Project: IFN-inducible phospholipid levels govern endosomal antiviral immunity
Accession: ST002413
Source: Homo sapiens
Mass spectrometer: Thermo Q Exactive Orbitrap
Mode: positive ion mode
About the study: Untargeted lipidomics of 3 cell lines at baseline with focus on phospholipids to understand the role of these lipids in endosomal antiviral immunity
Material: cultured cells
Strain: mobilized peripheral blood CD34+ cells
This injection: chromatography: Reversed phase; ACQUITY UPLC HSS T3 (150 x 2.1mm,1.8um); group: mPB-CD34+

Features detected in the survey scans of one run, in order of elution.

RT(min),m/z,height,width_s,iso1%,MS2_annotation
7.83,244.1908,1.0e5,5,-,
8.04,146.1540,5.2e5,67,-,C8H20NO+
8.04,207.2068,1.9e5,224,-,
8.15,310.3104,3.2e5,5,20,C20H40NO+
8.18,381.2975,2.1e5,5,18,
8.30,336.3261,1.5e5,5,24,C22H42NO+
8.39,391.2842,6.8e5,5,25,
8.39,449.3375,2.0e5,5,28,
8.39,413.2663,1.6e5,5,25,
8.39,149.0234,1.5e5,7,7,
8.42,221.2224,1.4e6,233,12,
8.45,371.3157,5.2e5,5,23,
8.45,393.2978,1.8e5,5,26,
8.59,170.1540,6.0e5,140,-,
8.62,156.1384,2.8e5,308,-,C9H18NO+
8.80,338.3416,1.1e7,5,24,
8.80,235.2381,4.3e6,222,13,
8.80,249.2537,3.6e6,200,14,
8.80,263.2694,1.2e6,236,15,C14H35N2O2+
8.80,321.3153,2.1e5,5,26,
8.80,284.9724,1.9e5,163,6,
8.80,268.9985,1.9e5,160,7,
8.80,277.2850,1.2e5,227,14,
8.80,300.9464,1.1e5,139,-,
8.81,360.3236,1.0e6,5,25,
8.81,675.6760,2.6e5,3,52,
8.81,396.3949,1.3e5,6,26,
8.83,419.3155,2.3e5,15,28,
8.97,200.0595,3.2e5,540,8,
9.01,904.5908,3.0e5,5,49,
9.01,627.5347,1.8e5,5,45,
9.01,909.5462,1.6e5,5,51,
9.09,433.3314,1.1e5,12,34,
9.30,139.9880,2.1e5,155,-,
9.33,447.3471,4.3e5,12,30,
9.33,505.4004,1.1e5,12,37,
9.36,366.3733,1.9e5,5,28,
9.36,531.4081,1.3e5,4,37,
9.36,340.3576,1.1e5,5,23,
9.36,589.4612,1.1e5,5,37,
